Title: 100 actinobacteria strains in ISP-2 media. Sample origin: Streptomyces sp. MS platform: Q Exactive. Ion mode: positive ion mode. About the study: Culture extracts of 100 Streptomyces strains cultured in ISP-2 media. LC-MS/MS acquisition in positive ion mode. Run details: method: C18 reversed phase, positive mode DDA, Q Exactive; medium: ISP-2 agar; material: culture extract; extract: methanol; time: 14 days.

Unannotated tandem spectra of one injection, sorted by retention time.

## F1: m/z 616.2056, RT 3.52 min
vs over 70%: 254.0692
m 10 to 30%: 363.1434 345.1332 317.1380 208.0637
w up to 10%: 616.2056 598.1949 496.1633 299.1276 255.0723 236.0585 190.0532 150.0760 122.0270

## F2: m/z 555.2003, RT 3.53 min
vs over 70%: 193.0641
s 30 to 70%: 555.2004 345.1334
m 10 to 30%: 537.1900 363.1440 317.1383 175.0536
w up to 10%: 538.1952 466.1524 346.1363 299.1277 213.1596 176.0374 150.0772

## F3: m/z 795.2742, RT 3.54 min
vs over 70%: 795.2750
s 30 to 70%: 433.1386
w up to 10%: 777.2638 750.2692 749.2700 704.2479 434.1417 387.1331 316.1140 270.1083 156.0768 110.0712

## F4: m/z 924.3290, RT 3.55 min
vs over 70%: 390.1077 173.0921
m 10 to 30%: 924.3277 562.1937 391.1097 372.0970 363.1437 345.1330 276.1011 269.0877
w up to 10%: 638.2457 276.0648 241.0931 230.0767

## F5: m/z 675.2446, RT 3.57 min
vs over 70%: 363.1437
s 30 to 70%: 622.1952 604.1846 592.1846 345.1332 317.1382 180.0654
m 10 to 30%: 593.1879 574.1739 364.1471 327.1226 242.0479 230.0481 150.0549

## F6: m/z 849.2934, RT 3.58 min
vs over 70%: 345.1335 162.0761 126.0550
s 30 to 70%: 363.1441 307.0956 273.1080
m 10 to 30%: 508.1641 490.1535 462.1570 420.1480 346.1364 317.1382 195.0763 122.0269

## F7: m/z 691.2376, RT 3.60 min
vs over 70%: 363.1438
s 30 to 70%: 656.2008 638.1905 620.1797 345.1332 317.1383
m 10 to 30%: 608.1800 602.1693 327.1226 294.0642 276.0536 258.0432 214.0709 196.0603

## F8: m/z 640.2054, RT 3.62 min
vs over 70%: 363.1436
s 30 to 70%: 345.1331 317.1382 242.0480 180.0654
m 10 to 30%: 364.1473 327.1223 301.1432 226.0709 212.0375 196.0603 150.0549
w up to 10%: 230.0482 214.0530

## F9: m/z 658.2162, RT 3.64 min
vs over 70%: 363.1437
s 30 to 70%: 364.1471 345.1331 317.1382 180.0654
m 10 to 30%: 346.1365 327.1225 318.1414 280.0847 242.0480 226.0708 212.0374 196.0603 150.0549

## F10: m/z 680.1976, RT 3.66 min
vs over 70%: 680.1983
s 30 to 70%: 385.1256
w up to 10%: 663.1923 662.1868 590.1660 548.1545 520.1603 475.1580 474.1560 386.1288

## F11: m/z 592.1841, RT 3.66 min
vs over 70%: 363.1436 150.0549
s 30 to 70%: 345.1332 317.1381 212.0374 196.0603
m 10 to 30%: 364.1469 327.1221 318.1413 301.1437 230.0482 184.0425
w up to 10%: 346.1356 299.1273

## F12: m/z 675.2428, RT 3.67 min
vs over 70%: 363.1436
s 30 to 70%: 622.1949 604.1844 592.1843 345.1331 180.0654
m 10 to 30%: 574.1735 317.1381 260.0586 242.0480 230.0481 226.0709 212.0375 150.0549

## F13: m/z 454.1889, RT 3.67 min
vs over 70%: 345.1331
s 30 to 70%: 454.1895 317.1381
m 10 to 30%: 363.1436 346.1364
w up to 10%: 436.1778 364.1464 347.1488 327.1228 318.1419 299.1278 289.1431 281.1170 271.1325

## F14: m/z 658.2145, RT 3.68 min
vs over 70%: 363.1439 345.1330
s 30 to 70%: 364.1470 346.1361 317.1384 280.0849 180.0653
m 10 to 30%: 365.1496 327.1231 318.1416 242.0482 181.0685 150.0548 136.0428

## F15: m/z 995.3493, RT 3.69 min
vs over 70%: 345.1329 136.0425
s 30 to 70%: 498.1788 363.1434
m 10 to 30%: 480.1682 317.1380 118.0320
w up to 10%: 499.1819 481.1715 364.1467 347.1485 346.1362 299.1274

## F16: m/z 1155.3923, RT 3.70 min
vs over 70%: 363.1436 345.1331 136.0426
s 30 to 70%: 622.1947 592.1844 498.1788
m 10 to 30%: 604.1843 480.1684 317.1381 242.0479 180.0654 118.0320
w up to 10%: 346.1366 260.0585

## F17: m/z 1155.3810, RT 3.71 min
vs over 70%: 363.1436 345.1331 136.0426
s 30 to 70%: 622.1947 592.1842 498.1789
m 10 to 30%: 604.1844 480.1684 317.1380 242.0479 180.0654 118.0320
w up to 10%: 574.1735 260.0587

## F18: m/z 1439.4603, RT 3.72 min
vs over 70%: 498.1789 136.0426
s 30 to 70%: 363.1436 345.1331
m 10 to 30%: 480.1685 118.0320
w up to 10%: 499.1822 347.1486 317.1379

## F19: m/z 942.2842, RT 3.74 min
vs over 70%: 345.1331 136.0426
s 30 to 70%: 498.1790 363.1436
m 10 to 30%: 480.1683 317.1382 118.0321
w up to 10%: 499.1824 481.1718 364.1472 347.1490 346.1365 299.1281 137.0461

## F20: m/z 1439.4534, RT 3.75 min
vs over 70%: 498.1791 136.0426
s 30 to 70%: 363.1437 345.1333
m 10 to 30%: 480.1687
w up to 10%: 499.1817 347.1489 317.1379 118.0321 109.0286

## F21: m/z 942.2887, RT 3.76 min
vs over 70%: 345.1331 136.0427
s 30 to 70%: 498.1790 363.1436
m 10 to 30%: 480.1682 317.1383 118.0320
w up to 10%: 499.1818 481.1716 364.1469 347.1483 346.1364 299.1279

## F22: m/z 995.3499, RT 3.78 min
vs over 70%: 345.1332 136.0427
s 30 to 70%: 498.1790 363.1437
m 10 to 30%: 480.1685 317.1383 118.0321
w up to 10%: 499.1827 364.1470 347.1495 346.1366 299.1278 243.1340 137.0460

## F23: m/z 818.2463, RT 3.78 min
vs over 70%: 345.1333
s 30 to 70%: 363.1437 260.0586 242.0481 179.0485
m 10 to 30%: 800.2360 586.1741 540.1681 438.0996 317.1384 230.0482 214.0533 212.0374 180.0655

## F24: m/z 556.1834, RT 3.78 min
vs over 70%: 194.0481
s 30 to 70%: 345.1331 148.0426
m 10 to 30%: 363.1436 317.1382
w up to 10%: 346.1364 327.1231 299.1274 195.0518 193.0640 192.0327 176.0377 160.0428 144.0656

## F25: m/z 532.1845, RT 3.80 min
vs over 70%: 363.1436 345.1331
s 30 to 70%: 317.1381
m 10 to 30%: 497.1471 364.1468 327.1226
w up to 10%: 479.1364 461.1262 397.1313 346.1366 318.1414 303.1222 301.1429 299.1274

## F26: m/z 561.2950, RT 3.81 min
vs over 70%: 331.1321 213.1597 185.1648
s 30 to 70%: 349.1427
m 10 to 30%: 520.1616 285.1267 236.0587 218.0483
w up to 10%: 543.2835 430.2009 345.1335 332.1356 214.1635 131.1179

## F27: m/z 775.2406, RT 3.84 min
vs over 70%: 345.1332
s 30 to 70%: 363.1437 260.0586 242.0480
m 10 to 30%: 757.2304 586.1741 540.1683 395.0939 346.1366 317.1381 244.0638 230.0481 212.0375 134.0270

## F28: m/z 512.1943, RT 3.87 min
vs over 70%: 150.0583
s 30 to 70%: 345.1331 317.1381
m 10 to 30%: 363.1435 132.0477 118.0320
w up to 10%: 512.1942 494.1839 347.1488 346.1364 299.1275 289.1432 148.0425 100.0215

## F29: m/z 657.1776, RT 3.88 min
vs over 70%: 295.0415
s 30 to 70%: 345.1331 146.0269
m 10 to 30%: 657.1771 639.1682 363.1436 317.1381 295.0962 249.0361 136.0426
w up to 10%: 611.1719 498.1793 466.1531 277.0312

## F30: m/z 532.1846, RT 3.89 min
vs over 70%: 363.1436 345.1331
s 30 to 70%: 317.1382
m 10 to 30%: 497.1472 364.1470 346.1362 327.1224
w up to 10%: 479.1366 461.1257 397.1313 318.1415 303.1227 301.1431 299.1274

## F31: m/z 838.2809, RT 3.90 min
vs over 70%: 314.0903
s 30 to 70%: 345.1332 296.0797 260.0586 242.0481 118.0321
m 10 to 30%: 586.1743 363.1437 346.1368 314.1862 278.0690 136.0427
w up to 10%: 364.1466 317.1382

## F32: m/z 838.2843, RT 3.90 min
vs over 70%: 345.1331 314.0903
s 30 to 70%: 296.0798 260.0586 242.0480 118.0321
m 10 to 30%: 586.1747 363.1438 346.1365 317.1384 314.1864 278.0691 136.0426
w up to 10%: 364.1469

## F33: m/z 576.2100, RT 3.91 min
vs over 70%: 379.1208
s 30 to 70%: 397.1314
m 10 to 30%: 380.1242 345.1327
w up to 10%: 398.1349 363.1438 361.1102 351.1262 317.1382 303.2066 213.1597 185.1647

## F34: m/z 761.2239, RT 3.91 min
vs over 70%: 345.1332
s 30 to 70%: 363.1436 260.0587 242.0480 212.0376 133.0859
m 10 to 30%: 586.1745 540.1685 381.0784 317.1382 230.0481 214.0533 184.0426 180.0653

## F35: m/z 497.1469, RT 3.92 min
vs over 70%: 345.1331 317.1381
s 30 to 70%: 363.1436
m 10 to 30%: 327.1224 318.1416 301.1432 299.1275 136.0426
w up to 10%: 364.1469 346.1363 285.1120 281.1169 271.1327 257.1170

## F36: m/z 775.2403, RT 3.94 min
vs over 70%: 345.1330
s 30 to 70%: 363.1436 260.0585 242.0479
m 10 to 30%: 586.1736 540.1681 395.0939 346.1364 317.1380 284.1603 230.0480 212.0374 180.0653 134.0269

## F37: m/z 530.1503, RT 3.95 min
vs over 70%: 379.1208
s 30 to 70%: 345.1331 134.0269
m 10 to 30%: 530.1508 380.1240 363.1435 317.1382 168.0147
w up to 10%: 512.1403 361.1283 346.1366 323.0947 299.1275 104.9827

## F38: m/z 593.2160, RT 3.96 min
vs over 70%: 114.0549
s 30 to 70%: 345.1332
m 10 to 30%: 434.1630 363.1436 317.1382 231.0797
w up to 10%: 452.1734 397.1313 364.1469 346.1365 318.1415 299.1276 289.1433 115.0583

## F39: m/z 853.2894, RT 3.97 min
vs over 70%: 294.0639
s 30 to 70%: 345.1330
m 10 to 30%: 602.1685 363.1436 276.0535
w up to 10%: 656.1994 638.1898 620.1791 491.9806 346.1364 317.1383 295.0676 258.0428 214.0705

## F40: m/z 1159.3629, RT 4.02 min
vs over 70%: 620.1772
m 10 to 30%: 621.1805 520.1606 349.1426 345.1331 213.1598
w up to 10%: 562.1719 561.2954 540.1888 385.1252 363.1436 350.1460 331.1327 185.1647

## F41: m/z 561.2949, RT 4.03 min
vs over 70%: 349.1426 236.0586 213.1596 185.1647
s 30 to 70%: 385.1255 331.1320
m 10 to 30%: 350.1458 218.0481 131.1178
w up to 10%: 345.1330 326.2436 215.1389 214.1631 186.1681

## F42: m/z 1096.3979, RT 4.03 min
vs over 70%: 540.1895
s 30 to 70%: 363.1437
m 10 to 30%: 541.1928 522.1790 498.1789 345.1332 144.0654
w up to 10%: 504.1690 452.1735 364.1471 327.1226 317.1384 178.0531 160.0426

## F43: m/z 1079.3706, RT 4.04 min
vs over 70%: 363.1437
s 30 to 70%: 540.1895 345.1332
m 10 to 30%: 522.1790 498.1792 452.1737 327.1225 317.1382 178.0531 160.0426 144.0655
w up to 10%: 504.1693 301.1435 118.0321

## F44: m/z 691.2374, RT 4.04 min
vs over 70%: 345.1331
s 30 to 70%: 363.1436
m 10 to 30%: 602.1687 346.1364 317.1381 294.0639 276.0535 258.0429 204.0324
w up to 10%: 638.1896 620.1791 603.1717 364.1469 196.0603

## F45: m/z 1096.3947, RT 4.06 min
vs over 70%: 540.1893
s 30 to 70%: 363.1437 345.1331
m 10 to 30%: 541.1931 522.1788 498.1793 317.1381 160.0426 144.0655
w up to 10%: 452.1722 364.1484 327.1224 178.0533 118.0319

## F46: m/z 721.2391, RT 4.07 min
vs over 70%: 623.2630
s 30 to 70%: 261.1266
m 10 to 30%: 624.2661 605.2525 359.1034
w up to 10%: 606.2557 345.1331 262.1300

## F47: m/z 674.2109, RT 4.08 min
vs over 70%: 345.1331
s 30 to 70%: 294.0640
m 10 to 30%: 363.1436 346.1364 317.1382 276.0535 258.0429 204.0324
w up to 10%: 602.1686 260.0586 242.0480 230.0480 214.0707 196.0603

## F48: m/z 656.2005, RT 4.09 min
vs over 70%: 345.1331 294.0640
s 30 to 70%: 317.1382 276.0535 258.0430
m 10 to 30%: 363.1437 346.1365 214.0708 118.0320
w up to 10%: 299.1276 295.0673 248.0586 230.0481 196.0603

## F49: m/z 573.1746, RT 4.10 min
vs over 70%: 345.1332
s 30 to 70%: 379.1387 361.1280
m 10 to 30%: 363.1437 346.1366 317.1382
w up to 10%: 538.1375 492.1321 420.1476 380.1421 327.1225 299.1275 255.1378 160.0426

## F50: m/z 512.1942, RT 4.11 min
vs over 70%: 359.1489 136.0427
s 30 to 70%: 385.1257 331.1539
m 10 to 30%: 377.1594 360.1520 313.1435 118.0321
w up to 10%: 494.1841 361.1647 332.1571 303.1593 211.1806 109.0648

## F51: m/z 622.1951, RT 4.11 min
vs over 70%: 345.1332 242.0481
s 30 to 70%: 317.1382 260.0587 214.0532 180.0655
m 10 to 30%: 540.1686 363.1437 299.1277 224.0376 210.0760 196.0426 125.0233 118.0321

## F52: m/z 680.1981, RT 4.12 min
vs over 70%: 680.1986
m 10 to 30%: 385.1258
w up to 10%: 663.1898 662.1878 591.1705 590.1667 548.1564 520.1609 474.1556 419.1144 386.1293 367.1155 345.1328 318.0617

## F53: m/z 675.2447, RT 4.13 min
vs over 70%: 345.1331 260.0586 242.0480
s 30 to 70%: 363.1436
m 10 to 30%: 604.1845 586.1740 540.1682 346.1364 317.1381 294.0640 214.0531 180.0654
w up to 10%: 230.0480 212.0375

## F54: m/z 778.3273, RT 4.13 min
vs over 70%: 381.1544
m 10 to 30%: 382.1579 363.1437
w up to 10%: 364.1469 345.1334 317.1378

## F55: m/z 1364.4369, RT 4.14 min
vs over 70%: 294.0641
s 30 to 70%: 656.2005 363.1438 345.1332
m 10 to 30%: 638.1900 620.1781 602.1690 276.0533
w up to 10%: 624.2643 623.2636 346.1367 317.1382 260.0586 258.0429

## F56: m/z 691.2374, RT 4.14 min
vs over 70%: 345.1331 294.0640
m 10 to 30%: 602.1688 363.1436 317.1382 276.0535 258.0429
w up to 10%: 638.1897 620.1788 346.1364 295.0673 214.0708 196.0603 118.0320

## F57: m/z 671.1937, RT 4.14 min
vs over 70%: 309.0572
s 30 to 70%: 146.0270
m 10 to 30%: 345.1332 293.0799 263.0517
w up to 10%: 671.1936 653.1836 555.2006 480.1686 363.1437 317.1382 310.0604 291.0467 136.0426

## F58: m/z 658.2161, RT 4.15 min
vs over 70%: 345.1331 260.0585 242.0479
m 10 to 30%: 540.1681 363.1436 346.1364 317.1381 214.0531 212.0374 180.0654
w up to 10%: 230.0480 224.0374 210.0759 196.0425

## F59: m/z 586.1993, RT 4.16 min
vs over 70%: 345.1332
s 30 to 70%: 363.1437 224.0587
m 10 to 30%: 550.1735 448.1423 420.1475 346.1367 317.1383 206.0481 189.0327 122.0270
w up to 10%: 568.1848 299.1275 178.0532

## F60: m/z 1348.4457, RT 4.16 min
vs over 70%: 345.1332 294.0641
s 30 to 70%: 656.2005 586.1741 363.1437 260.0587 242.0481
m 10 to 30%: 638.1900 622.1952 620.1785 604.1845 602.1687 540.1693 276.0536

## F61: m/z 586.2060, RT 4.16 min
vs over 70%: 345.1332
s 30 to 70%: 363.1437 224.0587
m 10 to 30%: 448.1422 420.1473 346.1365 317.1383 206.0481 189.0327
w up to 10%: 568.1847 550.1735 364.1472 299.1277 122.0270

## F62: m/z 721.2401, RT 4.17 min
vs over 70%: 623.2632
s 30 to 70%: 261.1266
m 10 to 30%: 624.2664 605.2526 359.1035
w up to 10%: 606.2560 363.1432 345.1333 317.1383 262.1301 243.1158

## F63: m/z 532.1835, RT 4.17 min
vs over 70%: 345.1332
m 10 to 30%: 497.1474 479.1372 363.1437 346.1367 317.1382
w up to 10%: 498.1505 480.1401 461.1276 364.1472 327.1226 309.1118 299.1277 271.1331

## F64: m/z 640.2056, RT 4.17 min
vs over 70%: 345.1332 260.0587 242.0481
s 30 to 70%: 317.1383 180.0655
m 10 to 30%: 363.1437 346.1365 214.0531 212.0375 196.0426 118.0321
w up to 10%: 299.1276 224.0376 125.0232

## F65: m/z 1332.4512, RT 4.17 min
vs over 70%: 260.0587
s 30 to 70%: 604.1846 586.1741 363.1437 345.1332 242.0480
m 10 to 30%: 622.1949 540.1685 230.0481
w up to 10%: 592.1846 574.1740 214.0532 212.0375 180.0655

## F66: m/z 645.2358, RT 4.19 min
vs over 70%: 345.1332
s 30 to 70%: 363.1437
m 10 to 30%: 592.1848 346.1365 317.1382 248.0586 246.0430 228.0324
w up to 10%: 546.1790 420.1472 364.1470 299.1277 242.0480 230.0482

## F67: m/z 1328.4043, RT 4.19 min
vs over 70%: 309.0572
s 30 to 70%: 671.1938
m 10 to 30%: 653.1832 146.0270
w up to 10%: 672.1967 654.1851 625.1883 480.1688 363.1438 345.1331 310.0606 291.0465 263.0518 136.0427

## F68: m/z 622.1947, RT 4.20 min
vs over 70%: 345.1331 242.0480
s 30 to 70%: 317.1382 260.0586 214.0531 180.0654
m 10 to 30%: 540.1682 363.1436 299.1276 224.0375 210.0760 196.0425 125.0233 118.0320

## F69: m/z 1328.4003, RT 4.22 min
vs over 70%: 309.0572
s 30 to 70%: 671.1937
m 10 to 30%: 653.1827 345.1332 146.0269
w up to 10%: 672.1965 625.1884 363.1436 317.1382 310.0596 291.0643 263.0518 136.0428 100.0214

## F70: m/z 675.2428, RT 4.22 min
vs over 70%: 345.1330 260.0584 242.0479
s 30 to 70%: 363.1434
m 10 to 30%: 604.1843 586.1738 540.1680 346.1363 317.1380 230.0480 214.0530 212.0374 180.0653
w up to 10%: 224.0374

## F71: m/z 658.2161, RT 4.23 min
vs over 70%: 345.1332 242.0480
s 30 to 70%: 260.0587
m 10 to 30%: 540.1683 363.1437 346.1365 317.1382 224.0376 214.0531 212.0375 196.0426 180.0654
w up to 10%: 230.0481 210.0760

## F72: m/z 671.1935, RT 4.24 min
vs over 70%: 309.0572
s 30 to 70%: 146.0270
m 10 to 30%: 345.1331 263.0518
w up to 10%: 671.1939 653.1832 480.1683 363.1436 317.1381 310.0603 291.0469 136.0426 118.0321 100.0214

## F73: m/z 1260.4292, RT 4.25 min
vs over 70%: 363.1436 345.1331 260.0586
s 30 to 70%: 604.1844 586.1731 242.0480
m 10 to 30%: 640.2057 622.1954 540.1683 278.0691 224.0587 214.0531 206.0480 180.0655

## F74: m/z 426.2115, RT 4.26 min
vs over 70%: 426.2118
m 10 to 30%: 385.1259 363.1450 345.1335
w up to 10%: 391.1759 346.1351 338.9297 244.7533 240.0654 123.0802 123.0414 115.0754 113.0597 101.0597

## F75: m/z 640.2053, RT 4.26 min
vs over 70%: 345.1331
s 30 to 70%: 317.1382 260.0586 242.0480 214.0531
m 10 to 30%: 363.1436 346.1367 278.0691 212.0374 180.0654
w up to 10%: 576.1898 558.1795 299.1276 118.0321

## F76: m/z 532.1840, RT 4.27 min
vs over 70%: 345.1332
s 30 to 70%: 479.1369 317.1381
m 10 to 30%: 497.1474 491.1345 379.1208 363.1437 346.1365
w up to 10%: 480.1401 461.1261 327.1225 301.1434 299.1273 271.1326

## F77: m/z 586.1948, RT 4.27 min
vs over 70%: 345.1331
s 30 to 70%: 317.1382 206.0480
m 10 to 30%: 363.1436 224.0586 144.0655 118.0320
w up to 10%: 346.1364 318.1416 299.1276 289.1432 281.1169 190.0709 178.0531

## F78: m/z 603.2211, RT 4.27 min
vs over 70%: 345.1331
s 30 to 70%: 363.1436 206.0480
m 10 to 30%: 346.1364 317.1382 224.0586 144.0654 118.0320
w up to 10%: 568.1844 364.1469 318.1415 299.1277 289.1432 190.0708

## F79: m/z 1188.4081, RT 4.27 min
vs over 70%: 363.1437 345.1331
s 30 to 70%: 224.0587 206.0481
m 10 to 30%: 586.1970 568.1849
w up to 10%: 569.1876 550.1739 364.1472 346.1369 317.1382 260.0589 144.0654 118.0320

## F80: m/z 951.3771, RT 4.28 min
vs over 70%: 345.1331
s 30 to 70%: 363.1437 224.0586 206.0481
m 10 to 30%: 568.1854 317.1386
w up to 10%: 586.1954 569.1874 482.1841 378.0789 364.1461 346.1365 144.0654 118.0321

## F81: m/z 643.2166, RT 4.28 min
vs over 70%: 345.1332
s 30 to 70%: 363.1436
m 10 to 30%: 346.1364 317.1382 281.0259 166.0498
w up to 10%: 364.1472 299.1276 263.0152 246.0429 228.0324 200.0374 132.0113 122.0600

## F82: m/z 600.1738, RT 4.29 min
vs over 70%: 345.1332
s 30 to 70%: 317.1382
m 10 to 30%: 363.1437 346.1366 238.0743 158.0448
w up to 10%: 327.1229 318.1415 299.1276 289.1433 281.1171 220.0637 220.0275 118.0321

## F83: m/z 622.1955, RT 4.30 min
vs over 70%: 578.1664 385.1255
s 30 to 70%: 345.1330 317.1381 260.0584 242.0480
m 10 to 30%: 622.1966 579.1696 520.1603 386.1291 363.1442 214.0531 196.0426 180.0654

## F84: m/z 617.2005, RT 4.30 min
vs over 70%: 345.1332
m 10 to 30%: 363.1437 346.1364 317.1382 158.0448
w up to 10%: 582.1631 364.1469 327.1227 318.1417 299.1277 289.1431 220.0273

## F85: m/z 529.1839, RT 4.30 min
vs over 70%: 345.1332
s 30 to 70%: 363.1437
m 10 to 30%: 346.1365 317.1382
w up to 10%: 494.1479 466.1529 449.1252 448.1422 420.1474 364.1472 318.1416 299.1275 185.1647 150.0219

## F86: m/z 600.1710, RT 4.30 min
vs over 70%: 345.1331
s 30 to 70%: 317.1382
m 10 to 30%: 363.1437 346.1364 238.0741 220.0636 158.0448 118.0320
w up to 10%: 564.1885 299.1276 289.1435 222.0430 202.0531 136.0427

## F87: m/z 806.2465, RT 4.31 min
vs over 70%: 345.1332 260.0587 242.0480
s 30 to 70%: 575.2602 212.0375
m 10 to 30%: 788.4144 787.4114 586.1740 576.2635 409.0736 391.0626 363.1437 230.0483 213.1597

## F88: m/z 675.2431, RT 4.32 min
vs over 70%: 345.1331
s 30 to 70%: 363.1436 278.0691 260.0585 242.0479
m 10 to 30%: 576.1895 346.1365 317.1382 214.0531
w up to 10%: 640.2059 586.1740 558.1793 540.1682 212.0374

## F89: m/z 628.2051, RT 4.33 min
vs over 70%: 345.1331 212.0375
s 30 to 70%: 230.0480
m 10 to 30%: 363.1436 346.1364 317.1382 266.0691 184.0426 150.0549 118.0320
w up to 10%: 299.1276 248.0586 213.0410 136.0426

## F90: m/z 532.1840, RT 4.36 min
vs over 70%: 479.1367 379.1207
s 30 to 70%: 345.1330 317.1380
m 10 to 30%: 497.1470 491.1341 480.1399 461.1260 380.1239 327.1224 301.1432 299.1274 271.1325 203.0700

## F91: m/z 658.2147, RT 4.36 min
vs over 70%: 345.1331
s 30 to 70%: 363.1435 260.0586 242.0480
m 10 to 30%: 540.1685 346.1362 317.1381 278.0691 262.0743 244.0636 214.0530 180.0654
w up to 10%: 212.0375 196.0425
